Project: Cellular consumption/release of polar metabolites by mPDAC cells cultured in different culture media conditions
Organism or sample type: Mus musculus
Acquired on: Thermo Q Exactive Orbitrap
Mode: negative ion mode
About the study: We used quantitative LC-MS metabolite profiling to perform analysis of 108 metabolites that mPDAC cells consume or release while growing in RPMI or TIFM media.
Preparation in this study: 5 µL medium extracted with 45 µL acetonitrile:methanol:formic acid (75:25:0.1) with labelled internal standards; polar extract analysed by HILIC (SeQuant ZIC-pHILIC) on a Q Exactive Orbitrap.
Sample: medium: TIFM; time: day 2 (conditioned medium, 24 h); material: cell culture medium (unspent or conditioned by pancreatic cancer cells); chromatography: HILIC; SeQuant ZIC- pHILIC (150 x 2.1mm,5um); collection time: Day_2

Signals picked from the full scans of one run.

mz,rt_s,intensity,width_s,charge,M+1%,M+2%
100.986,18,4.4e5,7,-,-,-
104.000,24,7.0e5,7,-,-,-
104.000,41,7.5e5,16,-,-,-
100.986,42,4.2e5,7,-,-,-
94.981,43,4.1e6,11,-,-,-
104.000,49,8.0e5,12,-,-,-
104.000,57,8.6e5,6,-,-,-
116.929,57,8.5e5,13,-,-,-
96.971,59,6.0e5,13,-,-,-
94.981,65,4.0e6,7,-,-,-
96.971,65,6.6e5,21,-,-,-
100.986,65,4.6e5,11,-,-,-
100.986,74,4.5e5,4,-,-,-
104.000,76,9.4e5,12,-,-,-
116.930,77,7.4e5,17,-,-,-
94.981,87,4.1e6,23,-,-,-
104.000,91,9.3e5,17,-,-,-
116.930,96,7.5e5,5,-,-,-
104.000,103,1.0e6,14,-,-,-
84.010,104,6.9e5,110,-,-,-
94.981,105,4.3e6,22,-,-,-
96.971,108,8.1e5,49,-,-,-
776.636,109,3.1e5,16,-,-,-
777.640,110,1.0e6,17,1,15,-
876.674,110,5.1e5,19,-,-,-
888.730,110,4.5e5,17,-,-,-
535.287,111,5.1e5,10,1,30,-
779.656,111,4.9e5,18,-,-,-
489.281,111,3.9e5,11,1,35,-
697.300,112,1.4e6,12,1,39,12
473.286,112,1.4e6,12,1,34,-
884.699,112,1.2e6,19,1,25,-
882.684,112,7.1e5,17,-,-,-
783.687,112,4.6e5,14,-,-,-
781.671,112,3.8e5,17,1,31,-
787.662,112,2.5e5,11,-,-,-
311.298,113,6.0e5,14,-,-,-
858.692,113,5.0e5,19,-,-,-
273.129,113,4.2e5,12,2,31,-
741.614,113,2.8e5,15,1,52,-
886.714,115,8.8e5,19,-,-,-
375.315,115,8.3e5,16,-,-,-
798.642,115,5.6e5,23,-,-,-
655.428,115,4.9e5,13,1,45,-
420.300,115,4.7e5,24,-,-,-
384.315,115,4.2e5,19,1,38,-
400.310,115,3.7e5,17,-,-,-
283.267,116,7.6e7,16,1,20,2
357.304,116,7.0e6,16,1,26,4
393.281,116,2.8e6,21,1,29,33
401.294,116,2.3e6,15,1,27,-
347.283,116,1.7e6,17,1,26,-
723.604,116,1.6e6,10,1,44,13
339.203,116,1.0e6,16,-,-,-
713.583,116,9.0e5,14,1,53,-
694.576,116,7.2e5,13,-,-,-
372.278,116,6.5e5,17,-,-,-
356.284,116,6.2e5,17,-,-,-
753.650,116,5.4e5,26,-,-,-
269.251,116,5.3e5,20,-,-,-
883.695,116,4.3e5,19,-,-,-
722.607,116,3.6e5,14,-,-,-
373.281,116,3.5e5,14,-,-,-
281.251,116,3.3e5,19,-,-,-
860.707,116,3.3e5,17,-,-,-
637.894,116,3.2e5,13,-,-,-
715.617,116,2.8e5,12,1,55,-
325.187,117,5.5e6,15,1,18,5
695.573,117,3.0e6,15,1,47,9
374.248,117,2.4e6,15,1,22,-
293.182,117,1.5e6,14,1,15,-
687.586,117,6.8e5,13,1,49,-
159.475,117,4.2e5,15,-,-,-
231.168,117,3.9e5,15,-,-,-
683.500,117,3.2e5,12,-,-,-
387.188,117,2.9e5,13,-,-,-
321.177,117,2.7e5,13,-,-,-
255.235,118,1.5e8,20,1,17,1
265.150,118,8.1e6,13,1,13,6
311.171,118,3.2e6,14,1,22,4
283.254,118,5.1e5,14,-,-,-
205.162,118,3.3e5,16,-,-,-
303.235,118,2.8e5,15,-,-,-
887.724,118,2.6e5,9,-,-,-
329.273,119,1.0e7,19,1,21,3
373.263,119,2.9e6,19,1,25,-
436.249,119,8.8e5,14,1,24,-
685.552,119,8.0e5,14,1,43,14
666.543,119,6.3e5,14,-,-,-
659.554,119,4.7e5,17,1,47,-
283.280,119,4.0e5,16,-,-,-
371.283,119,2.9e5,14,-,-,-
667.540,120,2.1e6,15,1,37,16
297.155,120,1.3e6,15,1,18,-
295.280,120,7.1e5,14,-,-,-
366.253,120,3.9e5,17,-,-,-
299.312,120,3.8e5,13,-,-,-
269.124,120,2.7e5,10,-,-,-
227.204,122,2.8e6,16,1,15,-
429.198,122,3.5e5,20,1,41,-
367.246,123,6.0e5,19,1,16,-
684.555,123,2.9e5,14,-,-,-
365.250,124,1.6e6,22,-,-,-
297.296,124,5.9e5,19,-,-,-
168.991,124,2.6e5,8,-,-,-
212.981,125,3.5e5,8,-,-,-
413.201,126,2.8e5,19,-,-,-
248.082,129,3.0e5,14,-,-,-
269.142,129,2.9e5,10,-,-,-
498.294,132,3.6e5,15,1,34,-
157.125,133,7.9e5,11,1,10,-
217.054,133,5.9e5,11,1,10,-
171.141,133,2.8e5,13,-,-,-
249.034,134,4.5e5,9,1,13,-
230.999,134,2.6e5,11,-,-,-
143.109,139,3.9e5,9,1,11,-
391.289,143,1.6e6,14,1,26,4
96.971,144,6.6e5,7,-,-,-
187.009,146,2.0e6,9,1,7,4
297.137,149,4.0e5,8,1,15,-
237.126,150,7.8e5,52,1,14,-
188.953,150,4.1e5,7,1,6,62
129.057,151,1.2e7,10,1,6,1
182.047,151,2.6e5,10,-,-,-
94.981,153,4.1e6,38,-,-,-
84.010,154,1.2e6,28,-,-,-
84.010,157,1.0e6,6,-,-,-
89.025,157,3.1e5,17,-,-,-
116.929,161,1.0e6,35,-,-,-
172.959,162,1.1e6,35,-,-,-
96.971,162,5.4e5,12,-,-,-
100.986,162,4.8e5,10,-,-,-
94.981,163,4.2e6,14,-,-,-
149.002,164,8.8e5,13,1,4,-
172.993,164,4.7e5,12,1,6,5
194.908,169,2.2e6,50,-,-,-
116.929,169,9.0e5,11,-,-,-
195.907,170,3.2e5,51,1,11,-
96.971,174,4.6e5,8,-,-,-
94.981,175,4.1e6,10,-,-,-
115.041,175,3.3e5,15,-,-,-
116.929,180,8.5e5,12,-,-,-
84.010,182,1.1e6,17,1,3,-
100.986,182,4.6e5,16,-,-,-
75.009,183,2.6e6,4,-,-,-
75.009,190,1.1e7,8,1,3,-
75.009,192,1.5e7,5,1,2,-
75.009,198,1.9e7,8,1,2,1
104.000,198,1.5e6,106,-,-,-
94.981,199,3.7e6,12,-,-,-
96.971,200,4.3e5,5,-,-,-
75.009,202,1.9e7,7,-,-,-
94.981,205,3.5e6,5,-,-,-
75.009,206,1.5e7,14,-,-,-
116.929,206,6.3e5,18,-,-,-
94.981,208,3.6e6,7,-,-,-
115.041,211,2.5e6,5,1,4,-
237.126,211,7.3e5,16,1,12,-
135.972,211,4.8e5,26,-,-,-
139.065,211,4.1e5,6,-,-,-
89.025,211,3.9e5,7,-,-,-
127.062,212,1.2e6,6,-,-,-
241.085,212,5.6e5,8,1,13,-
125.037,212,3.2e5,7,-,-,-
122.045,212,2.9e5,6,-,-,-
178.052,214,3.0e5,7,1,9,-
121.031,215,1.1e6,8,1,6,-
75.009,218,9.9e6,17,-,-,-
123.903,218,6.1e5,18,-,-,-
105.937,218,3.7e5,17,-,-,-
75.009,222,7.8e6,7,-,-,-
94.981,222,4.0e6,5,-,-,-
84.010,223,8.7e5,19,-,-,-
96.971,223,4.8e5,14,-,-,-
96.971,227,4.7e5,8,-,-,-
124.992,227,3.3e5,5,-,-,-
94.981,230,4.2e6,18,-,-,-
124.992,230,5.2e5,4,-,-,-
75.009,234,4.3e6,7,-,-,-
183.068,238,1.8e6,13,1,9,-
116.929,243,6.8e5,30,-,-,-
100.987,243,4.2e5,7,-,-,-
75.009,246,2.6e6,10,-,-,-
84.010,247,8.9e5,44,-,-,-
137.037,250,9.4e5,12,1,6,-
116.930,252,7.3e5,11,-,-,-
133.993,252,6.3e5,12,1,4,-
111.021,257,1.6e7,5,-,-,-
104.000,257,1.4e6,17,-,-,-
192.035,257,3.7e5,30,1,8,5
116.929,260,8.0e5,18,-,-,-
96.971,260,4.7e5,8,-,-,-
111.021,261,1.9e7,7,1,4,-
94.981,262,4.3e6,24,-,-,-
89.025,264,1.1e6,7,-,-,-
161.047,268,4.6e6,15,1,6,1
89.025,268,1.3e6,8,1,3,-
204.068,269,4.4e5,15,1,12,-
96.970,271,4.8e5,6,-,-,-
116.929,277,6.9e5,7,-,-,-
242.015,277,2.8e5,15,1,9,4
103.041,283,7.0e5,13,1,4,-
100.986,284,4.5e5,30,-,-,-
87.009,286,1.2e6,5,-,-,-
272.885,289,4.8e5,104,-,-,-
96.971,289,4.4e5,7,-,-,-
227.999,289,3.0e5,13,1,10,5
116.929,290,6.8e5,6,-,-,-
100.986,291,4.8e5,13,-,-,-
178.052,292,7.5e5,16,1,10,-
87.009,294,1.9e6,12,1,3,-
116.929,297,6.1e5,5,-,-,-
96.971,297,4.5e5,10,-,-,-
94.981,301,4.6e6,17,-,-,-
96.971,301,4.7e5,7,-,-,-
110.977,301,3.2e5,13,-,-,-
112.053,308,2.6e6,14,1,4,-
115.071,309,5.1e5,13,1,5,-
227.136,309,2.7e5,17,-,-,-
218.105,310,1.6e6,17,1,9,1
94.981,313,4.8e6,8,-,-,-
82.955,316,1.9e6,7,-,-,-
100.986,317,4.7e5,24,-,-,-
258.918,317,2.9e5,11,-,-,-
94.981,319,5.0e6,8,-,-,-
256.921,319,7.5e5,12,-,-,-
84.952,321,5.9e5,11,-,-,-
94.981,322,5.5e6,13,-,-,-
82.955,322,1.8e6,8,-,-,-
327.027,325,4.1e6,12,1,10,31
84.010,325,1.1e6,6,-,-,-
164.073,327,4.3e6,16,1,10,-
408.145,328,5.5e5,16,1,20,3
130.052,328,3.5e5,16,1,5,-
243.064,329,5.4e6,17,1,9,1
111.021,329,3.7e6,17,1,4,1
306.060,329,9.3e5,13,-,-,-
96.971,329,5.0e5,6,-,-,-
279.041,331,2.5e5,16,-,-,-
104.000,334,1.3e6,25,-,-,-
94.051,337,2.7e5,5,-,-,-
142.052,343,1.2e6,8,1,6,-
104.000,344,1.4e6,33,-,-,-
172.959,344,9.8e5,37,-,-,-
272.885,344,5.1e5,35,-,-,-
94.051,345,1.9e6,8,-,-,-
148.072,345,1.5e6,16,-,-,-
120.048,345,2.8e5,14,-,-,-
94.981,347,5.4e6,6,-,-,-
107.054,347,1.2e6,17,-,-,-
103.041,349,1.8e6,17,1,4,-
96.971,350,3.7e5,7,-,-,-
84.010,351,1.1e6,13,-,-,-
140.049,353,4.3e5,17,-,-,-
135.032,354,1.2e7,19,1,5,-
89.025,354,3.5e6,4,-,-,-
293.054,354,3.5e5,15,1,9,-
157.015,356,3.4e5,20,1,6,-
92.035,358,4.3e6,5,-,-,-
94.981,362,6.2e6,34,-,-,-
366.967,362,3.8e5,12,-,-,-
89.022,362,2.8e5,4,-,-,-
221.014,364,1.3e6,6,-,-,-
224.024,364,6.1e5,6,-,-,-
89.033,364,2.7e5,5,-,-,-
270.977,365,5.5e5,14,-,-,-
288.988,366,8.1e5,14,-,-,-
287.992,366,2.6e5,12,-,-,-
89.025,368,1.4e8,7,-,-,-
92.035,368,4.3e7,11,-,-,-
130.088,369,1.7e7,15,1,6,-
187.043,371,5.0e7,15,1,6,1
190.054,371,2.3e7,15,1,3,-
186.047,371,1.2e7,15,1,2,24
189.057,371,5.1e6,15,1,5,14
221.014,371,2.8e6,5,-,-,-
193.064,371,2.6e6,14,-,-,-
224.024,371,1.3e6,5,-,-,-
115.022,371,8.4e5,19,-,-,-
192.067,371,5.5e5,15,-,-,-
133.032,371,5.2e5,21,-,-,-
89.025,373,1.8e8,9,1,3,-
92.035,373,4.8e7,13,1,0,1
92.038,376,2.9e5,12,-,-,-
90.029,378,4.1e6,5,-,-,-
221.014,379,1.0e6,5,-,-,-
89.028,379,8.7e5,8,-,-,-
89.033,379,5.2e5,6,-,-,-
224.024,379,4.6e5,6,-,-,-
92.035,380,2.8e7,11,-,-,-
146.967,382,2.3e6,8,-,-,-
123.990,383,7.1e5,11,-,-,-
96.971,384,5.1e5,52,-,-,-
89.029,385,4.2e5,20,1,8,-
123.990,386,7.2e5,10,-,-,-
94.981,387,5.8e6,8,-,-,-
130.088,390,5.5e6,7,-,-,-
313.933,390,3.9e5,21,-,-,-
236.955,390,3.0e5,25,1,24,-
235.955,392,3.2e6,27,-,-,-
94.981,395,6.2e6,8,1,0,-
130.088,396,8.2e6,6,1,6,-
178.074,399,1.8e6,12,1,6,1
116.073,399,6.2e5,13,1,5,-
100.986,399,4.7e5,58,-,-,-
84.010,402,1.7e6,20,-,-,-
94.981,403,6.5e6,35,-,-,-
267.076,403,1.4e6,17,1,11,1
271.064,403,7.1e5,17,1,12,-
133.053,404,3.4e6,6,-,-,-
129.040,405,4.0e5,7,-,-,-
104.000,407,1.4e6,25,-,-,-
322.012,408,2.7e5,15,1,12,14
84.010,411,1.7e6,7,-,-,-
96.971,411,4.4e5,51,-,-,-
148.045,414,3.4e6,17,1,5,4
133.053,415,9.6e6,11,-,-,-
203.084,415,1.0e6,18,1,12,-
184.074,418,3.6e5,26,-,-,-
91.004,420,1.3e6,6,-,-,-
104.000,421,1.4e6,27,-,-,-
128.036,422,3.3e7,13,-,-,-
133.053,424,1.8e7,10,-,-,-
155.011,426,2.1e6,29,1,5,-
131.011,426,2.7e5,26,-,-,-
111.021,427,3.1e5,30,1,5,-
84.010,428,1.7e6,6,-,-,-
92.035,429,4.2e5,25,-,-,-
128.036,432,5.1e7,16,1,5,1
133.053,432,2.5e7,10,-,-,-
132.050,432,7.7e5,20,-,-,-
257.080,432,5.6e5,18,1,11,-
262.097,432,5.5e5,17,1,7,-
91.004,433,5.4e6,11,-,-,-
242.080,433,3.2e5,14,-,-,-
128.041,434,3.9e5,24,-,-,-
128.040,434,2.9e5,14,-,-,-
307.020,435,1.1e6,36,-,-,-
302.003,437,2.4e6,37,-,-,-
91.004,440,8.8e6,11,-,-,-
140.987,441,9.1e5,31,-,-,-
187.074,443,5.3e5,8,1,9,-
218.965,445,4.1e5,13,-,-,-
91.004,446,8.8e6,8,1,2,-
144.031,446,4.7e5,8,1,7,-
146.047,446,4.6e5,10,1,5,-
239.061,446,4.4e5,8,1,9,5
272.885,447,4.4e5,72,-,-,-
124.992,447,3.1e5,4,-,-,-
84.010,448,1.8e6,20,-,-,-
235.956,448,4.3e5,40,-,-,-
124.992,450,6.2e5,7,-,-,-
94.981,454,6.8e6,12,-,-,-
172.959,454,3.2e6,37,-,-,-
84.010,454,2.2e6,14,-,-,-
194.908,454,1.7e6,78,-,-,-
195.907,454,3.0e5,75,-,-,-
173.959,456,3.2e5,36,1,16,4
232.927,457,4.1e5,35,-,-,-
95.981,459,3.1e5,19,-,-,-
290.039,459,2.8e5,10,-,-,-
94.981,460,7.7e6,12,-,-,-
104.000,460,1.5e6,20,-,-,-
116.073,462,7.0e6,13,1,5,-
151.027,467,1.8e7,14,1,5,-
303.062,467,8.1e5,12,1,10,-
214.024,467,2.7e5,19,1,5,-
324.994,469,2.6e5,17,1,10,8
104.000,472,1.6e6,12,-,-,-
187.099,477,2.7e5,12,1,15,-
181.102,479,4.9e5,13,-,-,-
114.057,482,5.3e6,12,1,4,-
119.074,482,2.5e6,12,-,-,-
104.000,483,1.8e6,13,-,-,-
116.929,483,6.0e5,124,-,-,-
271.143,483,3.4e5,9,-,-,-
218.054,484,2.7e5,21,-,-,-
321.165,484,2.6e5,16,-,-,-
156.079,485,9.9e7,6,-,-,-
321.172,485,3.0e5,6,-,-,-
178.061,488,7.2e5,19,-,-,-
76.971,488,3.0e5,15,-,-,-
313.166,489,1.4e6,16,-,-,-
202.085,489,4.9e5,14,-,-,-
138.068,489,3.8e5,5,-,-,-
132.031,489,3.3e5,15,-,-,-
156.079,490,1.3e8,5,1,0,1
321.152,490,6.2e7,14,1,1,2
94.981,490,1.1e7,28,-,-,-
219.075,490,1.6e6,20,-,-,-
194.053,490,1.3e6,16,-,-,-
95.981,490,5.5e5,28,-,-,-
96.971,490,5.4e5,32,-,-,-
478.238,490,4.3e5,13,-,-,-
236.006,490,2.9e5,25,-,-,-
181.079,490,2.8e5,19,-,-,-
320.156,491,1.4e7,14,-,-,-
192.056,491,4.0e6,18,-,-,-
155.076,491,3.8e6,15,-,-,-
180.068,491,1.9e6,14,1,13,-
